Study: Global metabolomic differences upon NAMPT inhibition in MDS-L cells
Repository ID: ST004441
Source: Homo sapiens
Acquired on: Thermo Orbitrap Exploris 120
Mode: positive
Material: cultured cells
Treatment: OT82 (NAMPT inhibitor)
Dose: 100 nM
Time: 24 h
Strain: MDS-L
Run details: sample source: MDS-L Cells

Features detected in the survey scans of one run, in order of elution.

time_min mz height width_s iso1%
3.80 131.022 4.0e5 3 -
3.80 200.001 3.9e5 4 -
3.80 79.018 3.8e5 2 -
3.80 160.984 3.8e5 2 -
3.80 129.536 3.4e5 2 -
3.80 157.974 3.3e5 1 -
3.80 312.943 3.2e5 2 -
3.80 206.020 3.2e5 2 -
3.80 162.967 3.1e5 2 -
3.80 158.972 2.9e5 2 -
3.80 370.355 2.8e5 3 -
3.80 285.894 2.6e5 2 -
3.80 107.518 2.5e5 1 -
3.80 134.041 2.2e5 1 -
3.80 326.920 1.9e5 2 -
3.80 810.601 1.9e5 2 -
3.80 401.772 1.4e5 2 -
3.81 154.486 4.8e5 1 -
3.81 399.770 4.6e5 2 57
3.81 102.533 4.6e5 1 -
3.81 393.740 4.0e5 2 -
3.81 134.530 3.9e5 3 -
3.81 152.047 3.8e5 2 -
3.81 200.996 3.8e5 3 -
3.81 175.492 3.5e5 2 -
3.81 96.515 3.2e5 7 -
3.81 481.722 3.1e5 2 -
3.81 327.919 3.0e5 1 -
3.81 82.022 2.9e5 2 -
3.81 163.984 2.9e5 2 -
3.81 313.929 2.6e5 4 -
3.81 129.979 2.2e5 1 -
3.81 366.798 1.9e5 1 -
3.81 724.528 1.4e5 3 -
3.81 196.017 3.8e5 15 -
3.81 271.895 2.1e5 1 -
3.81 84.081 2.1e5 2 -
3.81 129.524 2.0e5 2 -
3.81 478.330 1.9e5 2 -
3.82 69.994 4.8e5 1 -
3.82 131.023 3.8e5 3 -
3.82 196.994 3.5e5 4 -
3.82 203.022 2.9e5 2 -
3.82 428.269 2.4e5 1 -
3.82 758.570 2.3e5 4 50
3.82 139.018 2.2e5 2 -
3.82 96.961 1.6e5 2 -
3.82 389.727 1.6e5 2 -
3.82 732.555 2.6e5 4 -
3.83 117.026 4.2e5 2 -
3.83 875.918 3.2e5 3 -
3.83 114.022 3.1e5 5 -
3.83 96.011 2.3e5 2 -
3.83 155.975 1.6e5 1 -
3.83 150.996 4.4e5 7 -
3.83 893.523 4.1e5 2 -
3.83 83.061 3.7e5 9 -
3.83 166.004 2.3e5 6 -
3.83 127.972 3.7e5 5 -
3.83 876.319 3.5e5 2 -
3.83 181.996 3.3e5 6 -
3.83 119.515 3.3e5 6 -
3.83 117.024 2.9e5 7 -
3.84 224.989 4.0e5 7 -
3.84 169.002 1.9e5 2 -
3.84 193.504 1.8e5 3 -
3.84 139.041 2.6e5 7 -
3.85 161.494 2.7e5 2 -
3.85 175.492 2.0e5 3 -
3.86 145.986 2.5e5 3 -
3.86 876.519 2.4e5 2 -
3.86 131.035 2.8e5 6 -
3.87 714.812 3.5e5 3 -
3.87 121.966 2.8e5 4 -
3.87 98.984 2.5e5 9 -
3.87 123.964 2.0e5 2 -
3.88 150.988 1.5e5 9 -
3.88 118.017 1.5e5 3 -
3.88 160.984 1.5e5 3 -
3.88 174.957 1.9e5 5 -
3.88 199.029 1.5e5 5 -
3.88 113.519 1.4e5 4 -
3.88 150.014 3.8e5 12 -
3.88 779.428 1.9e5 4 -
3.88 131.023 1.7e5 5 -
3.88 94.003 1.7e5 2 -
3.88 139.018 1.5e5 7 -
3.88 96.011 1.4e5 7 -
3.89 102.010 3.5e5 6 -
3.89 173.030 4.7e5 10 -
3.89 93.004 3.5e5 6 -
3.89 132.004 2.9e5 9 -
3.89 496.340 1.6e5 4 -
3.89 172.991 1.3e5 2 -
3.90 857.470 3.6e5 3 -
3.90 857.570 2.9e5 3 -
3.90 102.128 1.3e5 11 -
3.90 779.519 2.7e5 2 -
3.90 138.495 1.8e5 12 -
3.90 84.081 1.3e5 5 -
3.91 273.097 1.2e5 3 -
3.91 101.012 1.9e5 6 -
3.91 201.976 1.8e5 6 -
3.92 119.029 3.8e5 3 -
3.92 857.271 2.1e5 2 -
3.92 266.938 1.9e5 6 -
3.92 124.978 9.8e4 2 -
3.92 203.081 2.4e5 5 -
3.92 354.841 1.9e5 5 -
3.92 114.517 1.9e5 5 -
3.92 203.086 1.3e5 1 -
3.92 330.163 1.0e5 3 -
3.92 165.983 4.3e5 10 -
3.92 286.906 1.8e5 5 -
3.92 249.913 1.4e5 9 -
3.92 136.062 9.3e4 2 -
3.93 169.002 1.1e5 6 -
3.93 779.702 2.1e5 2 -
3.93 281.914 1.9e5 3 -
3.94 110.009 1.7e5 2 -
3.94 950.714 1.3e5 2 -
3.94 284.911 4.0e5 5 -
3.94 239.889 1.9e5 6 -
3.94 129.536 1.1e5 3 -
3.95 213.983 1.5e5 7 -
3.96 950.484 2.6e5 1 -
3.96 254.915 2.0e5 7 -
3.96 260.895 1.7e5 5 -
3.96 405.239 1.2e5 6 -
3.96 119.029 3.3e5 1 -
3.96 191.001 1.8e5 7 -
3.96 115.527 1.1e5 2 -
3.97 181.996 2.5e5 1 -
3.97 242.884 2.3e5 6 -
3.97 779.612 2.2e5 3 -
3.97 78.500 1.3e5 8 -
3.97 170.961 1.2e5 5 -
3.97 160.972 1.2e5 2 -
3.97 234.957 4.7e5 22 -
3.97 161.494 1.9e5 7 -
3.97 133.530 1.1e5 2 -
3.97 131.930 1.9e5 12 -
3.97 119.025 1.5e5 5 -
3.97 169.006 1.3e5 18 -
3.98 226.012 8.1e4 3 -
3.98 779.428 2.2e5 4 -
3.98 160.984 8.9e4 4 -
3.99 199.975 1.8e5 9 -
3.99 659.903 1.7e5 2 -
3.99 269.138 1.1e5 3 -
3.99 145.985 1.3e5 3 -
3.99 84.081 1.1e5 1 -
4.00 163.984 2.4e5 2 -
4.00 72.937 1.6e5 4 -
4.00 129.536 1.6e5 5 -
4.00 387.814 1.4e5 7 -
4.00 88.076 1.0e5 3 -
4.00 108.015 8.5e4 2 -
4.00 175.492 2.4e5 5 -
4.00 118.029 1.6e5 11 -
4.00 158.972 1.5e5 8 -
4.00 130.979 1.4e5 4 -
4.00 211.941 1.4e5 31 -
4.01 132.978 1.4e5 15 -
4.01 199.029 1.4e5 11 -
4.01 160.970 1.2e5 7 -
4.01 169.002 9.4e4 4 -
4.01 98.016 3.9e5 8 -
4.01 910.243 9.4e4 2 -
4.01 857.571 9.0e4 2 -
4.01 142.991 1.2e5 9 -
4.01 118.016 1.1e5 2 -
4.01 130.050 9.8e4 2 -
4.01 89.002 9.3e4 8 -
4.02 142.959 3.0e5 19 -
4.02 155.987 2.0e5 14 -
4.02 78.999 1.9e5 6 -
4.02 247.468 1.6e5 12 -
4.02 432.026 1.4e5 6 -
4.02 193.504 1.3e5 3 -
4.02 69.994 1.1e5 2 -
4.02 103.956 1.1e5 9 -
4.02 115.527 8.5e4 4 -
4.02 213.946 2.4e5 8 -
4.02 125.536 2.3e5 16 -
4.02 77.001 2.2e5 6 -
4.02 160.006 2.2e5 16 -
4.02 318.887 1.9e5 14 -
4.02 456.168 1.8e5 11 -
4.02 145.985 1.2e5 4 -
4.02 83.536 1.2e5 2 -
4.02 277.860 7.8e4 3 -
4.03 183.021 3.1e5 14 -
4.03 193.930 2.8e5 41 -
4.03 133.975 1.7e5 4 -
4.03 249.593 1.5e5 6 -
4.03 709.935 1.5e5 4 -
4.03 285.400 1.2e5 2 -
4.03 92.014 1.1e5 4 -
4.03 173.985 8.5e4 14 -
